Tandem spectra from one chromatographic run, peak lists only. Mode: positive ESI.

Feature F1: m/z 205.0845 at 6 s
55.056 | 14; 58.071 | 18; 84.999 | 50; 85.081 | 13; 87.048 | 14; 103.006 | 25;
106.063 | 15; 113.948 | 26; 118.084 | 100; 118.936 | 11; 145.015 | 35; 145.050 | 18;
149.017 | 18; 160.949 | 25; 162.132 | 11; 163.961 | 19; 169.974 | 19; 170.093 | 24;
170.115 | 19; 170.968 | 63; 173.115 | 26; 188.128 | 27

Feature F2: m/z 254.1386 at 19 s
107.048 | 18; 108.075 | 11; 115.049 | 14; 117.069 | 45; 125.103 | 24; 127.077 | 9;
133.961 | 20; 145.096 | 33; 149.069 | 9; 153.093 | 21; 163.066 | 100; 167.145 | 39;
171.071 | 10; 191.100 | 74; 195.145 | 14; 219.095 | 88; 219.116 | 29; 237.107 | 16;
237.119 | 12; 237.132 | 12; 237.153 | 26; 237.169 | 55

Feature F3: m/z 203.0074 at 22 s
60.045 | 1; 82.944 | 1; 82.998 | 1; 96.924 | 1; 100.077 | 1; 102.087 | 1;
104.995 | 1; 120.966 | 19; 125.095 | 1; 129.052 | 1; 143.074 | 1; 145.099 | 1;
157.074 | 1; 157.092 | 2; 159.093 | 1; 171.079 | 1; 173.110 | 1; 185.083 | 2;
186.109 | 1; 203.008 | 100

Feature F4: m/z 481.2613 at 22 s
120.964 | 1; 136.939 | 15; 152.974 | 1; 202.967 | 1; 218.943 | 11; 219.045 | 1;
234.917 | 2; 284.973 | 2; 300.946 | 11; 301.027 | 1; 316.920 | 12; 316.984 | 2;
317.053 | 1; 323.008 | 1; 382.943 | 2; 398.916 | 1; 399.055 | 1; 399.153 | 1;
399.186 | 1; 420.994 | 1; 421.008 | 1; 481.258 | 100

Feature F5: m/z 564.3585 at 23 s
112.896 | 13; 136.940 | 29; 138.938 | 12; 218.945 | 25; 220.940 | 11; 234.916 | 13;
270.826 | 11; 284.969 | 9; 292.870 | 19; 294.873 | 15; 300.947 | 26; 302.942 | 18;
316.924 | 11; 318.918 | 11; 384.946 | 12; 400.925 | 9; 464.951 | 17; 466.778 | 21;
466.941 | 10; 482.925 | 15; 547.330 | 44; 564.357 | 100

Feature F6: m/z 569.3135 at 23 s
112.895 | 3; 136.942 | 4; 166.952 | 2; 291.042 | 5; 292.866 | 3; 300.945 | 2;
307.013 | 22; 307.069 | 2; 316.915 | 4; 346.935 | 6; 389.023 | 4; 398.933 | 3;
404.995 | 3; 405.135 | 3; 471.016 | 8; 471.073 | 2; 471.155 | 3; 471.165 | 2;
509.067 | 2; 509.152 | 2; 525.253 | 3; 569.307 | 100

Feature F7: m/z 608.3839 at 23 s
136.940 | 19; 166.949 | 31; 218.941 | 13; 234.919 | 24; 276.892 | 11; 292.872 | 19;
300.954 | 10; 308.853 | 12; 316.922 | 24; 330.951 | 18; 332.892 | 10; 346.929 | 25;
374.872 | 10; 412.940 | 17; 480.910 | 20; 510.259 | 42; 510.764 | 12; 510.942 | 28;
526.233 | 28; 526.924 | 15; 591.363 | 22; 608.377 | 100

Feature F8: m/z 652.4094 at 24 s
112.895 | 19; 136.940 | 19; 218.944 | 15; 234.918 | 14; 276.899 | 14; 292.873 | 100;
300.944 | 13; 308.848 | 10; 316.920 | 25; 332.895 | 12; 374.877 | 9; 390.855 | 8;
398.923 | 12; 456.879 | 32; 472.853 | 51; 480.922 | 9; 554.855 | 86; 555.000 | 5;
562.916 | 8; 570.822 | 5; 570.849 | 7; 652.405 | 24

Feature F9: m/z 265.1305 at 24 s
136.943 | 1; 166.951 | 19; 167.088 | 1; 247.137 | 1; 265.132 | 100

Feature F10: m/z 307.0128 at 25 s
136.938 | 2; 138.940 | 1; 140.934 | 2; 167.085 | 4; 188.060 | 1; 208.981 | 2;
209.003 | 3; 209.060 | 3; 225.087 | 3; 230.075 | 2; 247.011 | 1; 307.014 | 100

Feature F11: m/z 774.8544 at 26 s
136.940 | 12; 218.943 | 18; 234.917 | 17; 300.944 | 15; 316.922 | 49; 332.892 | 13;
382.941 | 5; 398.920 | 17; 414.894 | 20; 480.928 | 21; 496.899 | 50; 512.871 | 11;
576.770 | 3; 578.812 | 3; 578.898 | 29; 594.880 | 45; 610.841 | 6; 616.818 | 4;
676.884 | 30; 714.721 | 3; 714.732 | 4; 774.861 | 100

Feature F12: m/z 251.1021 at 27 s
59.051 | 2; 81.073 | 2; 121.025 | 4; 125.084 | 2; 133.063 | 2; 135.043 | 5;
135.112 | 2; 136.941 | 4; 139.044 | 7; 149.023 | 18; 149.055 | 2; 149.099 | 2;
153.054 | 7; 168.934 | 2; 177.057 | 9; 191.141 | 2; 205.124 | 2; 209.118 | 51;
209.186 | 3; 233.112 | 3; 251.103 | 100

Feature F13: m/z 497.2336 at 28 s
111.090 | 5; 136.940 | 3; 213.123 | 1; 251.101 | 1; 267.077 | 5; 283.050 | 6;
291.077 | 5; 311.227 | 1; 316.916 | 3; 317.050 | 2; 339.098 | 2; 393.088 | 4;
399.106 | 1; 399.149 | 2; 415.103 | 2; 426.313 | 1; 444.316 | 3; 461.328 | 3;
462.307 | 1; 462.328 | 3; 480.339 | 4; 497.234 | 100

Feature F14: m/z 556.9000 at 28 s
136.946 | 40; 143.153 | 48; 171.107 | 22; 176.866 | 23; 267.084 | 42; 278.951 | 90;
283.048 | 19; 294.919 | 78; 319.089 | 66; 372.223 | 22; 376.940 | 44; 392.903 | 23;
392.914 | 90; 425.138 | 68; 426.131 | 100; 426.152 | 35; 431.109 | 35; 494.873 | 25;
495.179 | 38; 497.149 | 89; 521.438 | 26; 556.895 | 54

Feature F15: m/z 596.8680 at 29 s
136.941 | 13; 182.192 | 9; 209.208 | 10; 210.198 | 10; 234.919 | 7; 283.046 | 11;
390.968 | 13; 409.157 | 100; 425.135 | 99; 426.136 | 14; 493.123 | 20; 580.204 | 22

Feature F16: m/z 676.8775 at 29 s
409.171 | 7; 425.135 | 100; 426.133 | 9; 427.135 | 7; 437.191 | 3; 438.190 | 8;
439.176 | 5; 439.192 | 5; 453.164 | 11; 615.179 | 4

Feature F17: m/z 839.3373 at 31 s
425.136 | 39; 453.166 | 100; 839.338 | 13

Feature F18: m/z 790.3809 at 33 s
105.070 | 4; 267.122 | 7; 387.179 | 100; 404.205 | 64; 415.207 | 4; 432.242 | 3;
453.166 | 4; 790.377 | 23

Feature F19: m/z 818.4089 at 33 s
119.085 | 11; 281.138 | 6; 387.179 | 28; 404.206 | 16; 415.210 | 100; 432.237 | 47;
818.408 | 23

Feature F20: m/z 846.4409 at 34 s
119.085 | 14; 135.080 | 6; 281.138 | 13; 295.117 | 4; 397.200 | 4; 415.209 | 100;
432.236 | 50; 846.438 | 17

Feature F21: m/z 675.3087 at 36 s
287.140 | 3; 409.170 | 3; 415.209 | 4; 416.212 | 7; 432.246 | 3; 433.240 | 5;
437.192 | 100; 453.163 | 11; 658.459 | 5; 675.309 | 10

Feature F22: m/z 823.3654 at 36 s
409.161 | 21; 437.193 | 100; 823.364 | 28

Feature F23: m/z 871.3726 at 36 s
453.165 | 10; 454.168 | 24; 455.168 | 81; 456.170 | 100; 457.172 | 60; 871.377 | 46

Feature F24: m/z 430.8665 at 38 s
119.082 | 6; 129.055 | 7; 133.065 | 80; 135.078 | 8; 215.141 | 7; 269.199 | 9;
279.120 | 16; 279.127 | 7; 280.132 | 8; 293.186 | 6; 297.131 | 100; 297.218 | 7;
377.277 | 10; 395.294 | 43; 396.187 | 18; 413.206 | 11; 413.302 | 11; 413.318 | 6;
414.188 | 22; 414.209 | 14; 415.199 | 14; 415.216 | 6

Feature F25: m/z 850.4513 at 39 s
119.086 | 18; 120.088 | 10; 135.080 | 3; 281.140 | 5; 282.140 | 7; 283.147 | 3;
415.209 | 31; 416.215 | 72; 417.216 | 100; 418.219 | 72; 419.220 | 33; 432.237 | 18;
433.239 | 39; 434.243 | 50; 435.246 | 35; 436.250 | 19; 437.195 | 11; 438.190 | 6;
850.449 | 83

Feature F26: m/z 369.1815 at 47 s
83.051 | 10; 175.017 | 8; 227.045 | 4; 257.058 | 12; 313.120 | 100; 369.184 | 66

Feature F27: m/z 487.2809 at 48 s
59.063 | 13; 73.078 | 1; 88.114 | 2; 100.109 | 1; 101.109 | 6; 119.084 | 2;
388.181 | 2; 415.212 | 1; 416.324 | 1; 416.358 | 1; 416.384 | 1; 427.194 | 1;
427.257 | 1; 434.344 | 1; 434.380 | 1; 443.351 | 1; 452.353 | 3; 452.377 | 3;
469.316 | 2; 470.383 | 2; 485.717 | 1; 487.283 | 100

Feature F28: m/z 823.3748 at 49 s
407.180 | 6; 408.186 | 7; 409.171 | 33; 437.193 | 100; 438.195 | 13; 439.200 | 9;
453.163 | 4; 455.169 | 3; 823.380 | 34

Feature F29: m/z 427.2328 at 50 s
59.062 | 25; 89.061 | 1; 119.084 | 3; 133.085 | 1; 159.079 | 1; 239.135 | 1;
262.985 | 1; 283.174 | 1; 284.177 | 2; 363.334 | 3; 373.304 | 1; 373.322 | 1;
391.315 | 2; 392.263 | 1; 409.269 | 1; 409.321 | 1; 409.336 | 2; 410.317 | 8;
427.234 | 100

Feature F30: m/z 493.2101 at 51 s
97.076 | 3; 175.016 | 5; 231.081 | 3; 321.029 | 3; 331.131 | 24; 377.090 | 11;
387.195 | 11; 395.099 | 30; 433.153 | 17; 437.149 | 3; 451.163 | 87; 476.302 | 5;
493.211 | 100

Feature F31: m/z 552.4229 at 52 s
138.092 | 4; 331.129 | 13; 377.090 | 6; 377.269 | 4; 383.291 | 5; 387.190 | 11;
395.101 | 18; 433.150 | 8; 437.190 | 20; 438.192 | 5; 451.164 | 100; 453.362 | 5;
463.352 | 8; 471.381 | 5; 481.366 | 13; 489.392 | 6; 493.206 | 5; 496.221 | 18;
499.373 | 33; 517.385 | 72; 535.399 | 73; 552.419 | 47

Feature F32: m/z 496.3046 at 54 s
83.086 | 1; 100.114 | 17; 119.088 | 4; 263.124 | 2; 283.173 | 1; 397.202 | 4;
437.193 | 2; 438.199 | 3; 443.364 | 1; 479.362 | 2; 479.483 | 1; 494.734 | 1;
496.303 | 100

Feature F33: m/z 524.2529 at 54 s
331.131 | 12; 377.092 | 5; 387.191 | 7; 395.101 | 20; 433.153 | 8; 451.163 | 100;
507.227 | 7; 524.255 | 15

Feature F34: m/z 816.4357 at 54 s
119.085 | 12; 133.065 | 11; 135.081 | 6; 251.126 | 48; 263.127 | 7; 281.137 | 8;
339.197 | 4; 367.195 | 3; 385.200 | 44; 397.209 | 4; 402.224 | 29; 402.336 | 3;
414.236 | 4; 415.208 | 100; 419.180 | 6; 420.185 | 4; 432.237 | 35; 439.248 | 13;
457.255 | 7; 474.282 | 19; 616.176 | 7

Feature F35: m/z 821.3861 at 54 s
407.182 | 86; 437.192 | 100; 453.165 | 5; 479.236 | 4; 821.384 | 70

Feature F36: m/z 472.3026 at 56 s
74.098 | 17; 88.077 | 31; 88.113 | 100; 119.086 | 7; 133.066 | 15; 153.091 | 8;
251.129 | 6; 295.227 | 6; 303.156 | 10; 371.223 | 4; 391.356 | 12; 401.335 | 12;
409.375 | 5; 412.104 | 5; 412.209 | 5; 419.343 | 19; 427.213 | 12; 437.227 | 10;
437.280 | 8; 437.356 | 13; 455.339 | 9; 455.367 | 8

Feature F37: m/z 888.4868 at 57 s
119.087 | 14; 177.123 | 4; 261.111 | 36; 263.128 | 30; 281.131 | 5; 305.175 | 4;
323.179 | 4; 397.199 | 16; 415.211 | 39; 421.194 | 4; 432.223 | 6; 432.243 | 11;
437.188 | 5; 439.246 | 100; 451.175 | 5; 456.274 | 6; 457.256 | 27; 473.321 | 5;
474.285 | 93; 490.363 | 5; 616.174 | 8; 888.485 | 74

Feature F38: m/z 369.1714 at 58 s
59.066 | 4; 105.067 | 15; 119.088 | 25; 133.063 | 64; 135.075 | 6; 145.102 | 46;
155.087 | 18; 158.076 | 6; 159.119 | 12; 173.097 | 100; 183.116 | 13; 194.069 | 7;
201.126 | 33; 219.100 | 40; 219.132 | 5; 231.256 | 5; 278.091 | 46; 313.127 | 36;
351.223 | 12; 351.294 | 6; 352.159 | 9

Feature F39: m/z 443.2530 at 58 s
56.062 | 1; 59.063 | 21; 100.111 | 2; 100.118 | 2; 101.112 | 5; 119.090 | 4;
120.089 | 2; 147.119 | 4; 263.124 | 2; 264.137 | 3; 305.230 | 1; 339.000 | 2;
389.336 | 3; 397.182 | 4; 399.203 | 1; 407.358 | 2; 408.261 | 1; 425.345 | 3;
425.356 | 1; 426.291 | 1; 426.321 | 1; 443.256 | 100

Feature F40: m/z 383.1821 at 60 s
81.069 | 16; 109.100 | 4; 119.082 | 13; 123.085 | 4; 123.122 | 4; 131.084 | 27;
133.065 | 38; 143.085 | 10; 157.106 | 10; 159.080 | 5; 187.113 | 5; 191.140 | 8;
231.103 | 45; 233.122 | 9; 240.130 | 6; 247.230 | 13; 249.109 | 34; 257.000 | 26;
301.142 | 100; 322.988 | 54; 325.285 | 21; 366.293 | 67

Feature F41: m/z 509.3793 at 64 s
133.093 | 2; 224.166 | 1; 230.251 | 6; 231.253 | 4; 249.186 | 1; 250.177 | 3;
254.199 | 1; 318.259 | 1; 321.242 | 1; 328.234 | 2; 339.244 | 8; 360.284 | 2;
375.179 | 1; 378.277 | 5; 386.340 | 1; 404.364 | 1; 438.340 | 2; 456.351 | 3;
473.363 | 2; 474.365 | 13; 492.374 | 15; 509.380 | 100

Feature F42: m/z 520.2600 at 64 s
184.074 | 9; 185.077 | 4; 217.096 | 7; 447.171 | 10; 502.316 | 5; 503.230 | 100;
503.298 | 4; 520.258 | 12

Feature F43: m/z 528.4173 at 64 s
89.061 | 5; 133.087 | 6; 177.113 | 4; 250.175 | 3; 279.231 | 5; 327.196 | 3;
345.279 | 3; 349.308 | 3; 351.256 | 6; 371.227 | 21; 387.254 | 3; 405.367 | 4;
415.189 | 4; 429.370 | 4; 433.358 | 3; 439.354 | 4; 457.369 | 7; 475.376 | 11;
493.385 | 25; 511.268 | 3; 511.395 | 46; 528.410 | 100

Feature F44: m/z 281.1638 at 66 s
57.074 | 6; 149.024 | 54; 150.027 | 80; 151.028 | 100; 169.037 | 3; 206.086 | 5;
207.091 | 10; 225.101 | 3; 245.222 | 3; 263.240 | 3; 281.167 | 35

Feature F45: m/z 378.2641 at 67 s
55.056 | 3; 83.086 | 9; 100.113 | 100; 257.971 | 3; 279.088 | 5; 279.162 | 3;
361.232 | 4; 378.267 | 63

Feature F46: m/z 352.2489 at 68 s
74.098 | 100; 89.061 | 5; 133.090 | 3; 159.123 | 4; 171.137 | 6; 195.122 | 20;
279.095 | 8; 279.105 | 5; 317.240 | 3; 320.227 | 5; 335.217 | 4; 335.278 | 60;
352.245 | 74

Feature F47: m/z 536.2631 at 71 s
105.072 | 11; 133.064 | 9; 163.153 | 4; 277.226 | 5; 279.123 | 13; 279.233 | 5;
337.023 | 9; 339.252 | 16; 340.255 | 23; 355.260 | 6; 393.084 | 39; 395.289 | 6;
399.178 | 19; 405.303 | 12; 413.144 | 5; 449.147 | 22; 465.369 | 13; 483.384 | 14;
501.393 | 55; 519.235 | 100; 519.404 | 39; 536.261 | 60

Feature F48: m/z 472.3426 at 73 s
119.086 | 32; 133.064 | 6; 187.096 | 4; 263.123 | 6; 281.246 | 3; 367.356 | 4;
377.340 | 11; 391.356 | 14; 395.352 | 21; 397.200 | 5; 401.342 | 15; 419.348 | 28;
437.239 | 3; 437.363 | 11; 455.242 | 95; 455.369 | 38; 472.342 | 100

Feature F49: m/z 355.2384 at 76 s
59.063 | 65; 59.085 | 3; 119.090 | 4; 133.062 | 5; 141.071 | 3; 145.101 | 6;
159.112 | 3; 199.071 | 8; 226.117 | 7; 255.135 | 8; 299.151 | 23; 320.267 | 4;
337.161 | 7; 338.284 | 7; 355.237 | 100

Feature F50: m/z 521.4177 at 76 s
86.098 | 4; 104.108 | 17; 105.111 | 5; 125.000 | 6; 184.073 | 100; 185.076 | 35;
338.278 | 3; 503.332 | 43

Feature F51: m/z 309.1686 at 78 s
67.055 | 5; 77.040 | 6; 99.046 | 5; 105.073 | 7; 133.065 | 100; 151.076 | 6;
154.096 | 6; 157.105 | 6; 159.120 | 8; 184.064 | 7; 184.072 | 13; 192.955 | 9;
193.124 | 11; 201.090 | 27; 226.160 | 7; 231.105 | 90; 240.106 | 8; 249.045 | 8;
249.109 | 36; 291.243 | 8; 292.258 | 20; 309.172 | 6

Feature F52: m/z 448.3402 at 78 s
223.051 | 8; 271.205 | 3; 279.117 | 4; 319.050 | 5; 335.178 | 4; 375.112 | 14;
431.174 | 95; 448.341 | 100

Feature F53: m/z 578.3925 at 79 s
184.073 | 12; 502.330 | 6; 520.339 | 100; 578.390 | 14

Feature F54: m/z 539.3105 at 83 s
86.098 | 1; 104.107 | 9; 184.073 | 1; 240.097 | 2; 319.194 | 4; 337.275 | 2;
391.355 | 1; 443.192 | 1; 443.254 | 1; 455.190 | 7; 468.387 | 1; 485.391 | 1;
486.404 | 1; 502.267 | 2; 502.329 | 11; 503.407 | 6; 504.415 | 5; 509.779 | 4;
520.340 | 2; 521.421 | 10; 522.422 | 3; 539.314 | 100

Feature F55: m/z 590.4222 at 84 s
89.060 | 1; 104.107 | 1; 121.064 | 1; 133.086 | 3; 147.079 | 1; 165.091 | 1;
177.110 | 2; 209.118 | 1; 247.204 | 2; 273.224 | 1; 291.231 | 5; 335.260 | 2;
415.207 | 1; 447.260 | 4; 493.423 | 1; 530.323 | 1; 531.251 | 14; 545.343 | 1;
555.438 | 1; 573.286 | 1; 573.400 | 23; 590.425 | 100

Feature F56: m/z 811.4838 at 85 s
104.108 | 2; 506.724 | 1; 506.743 | 2; 518.314 | 1; 518.328 | 1; 520.328 | 2;
521.356 | 2; 526.317 | 2; 542.321 | 9; 543.323 | 3; 544.332 | 2; 551.311 | 2;
558.280 | 3; 566.334 | 1; 583.281 | 1; 583.300 | 6; 672.385 | 1; 697.399 | 3;
751.325 | 2; 751.444 | 2; 793.452 | 3; 811.486 | 100

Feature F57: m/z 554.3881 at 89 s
184.073 | 54; 478.332 | 4; 496.338 | 100; 519.403 | 4; 537.415 | 4; 554.393 | 17

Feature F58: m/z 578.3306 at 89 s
104.108 | 4; 146.980 | 3; 184.072 | 11; 313.272 | 5; 459.248 | 21; 502.332 | 7;
518.319 | 100; 520.340 | 73; 561.284 | 7; 578.330 | 22

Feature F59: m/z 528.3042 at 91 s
59.063 | 2; 62.063 | 1; 119.089 | 1; 145.100 | 1; 159.118 | 1; 213.149 | 2;
216.064 | 1; 231.156 | 1; 279.232 | 2; 295.241 | 1; 313.254 | 1; 356.294 | 3;
387.289 | 28; 415.207 | 1; 469.258 | 1; 485.255 | 1; 487.302 | 1; 493.388 | 3;
510.300 | 11; 511.309 | 1; 511.405 | 3; 528.307 | 100

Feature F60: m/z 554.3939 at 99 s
184.073 | 13; 478.328 | 8; 496.339 | 100; 554.393 | 12

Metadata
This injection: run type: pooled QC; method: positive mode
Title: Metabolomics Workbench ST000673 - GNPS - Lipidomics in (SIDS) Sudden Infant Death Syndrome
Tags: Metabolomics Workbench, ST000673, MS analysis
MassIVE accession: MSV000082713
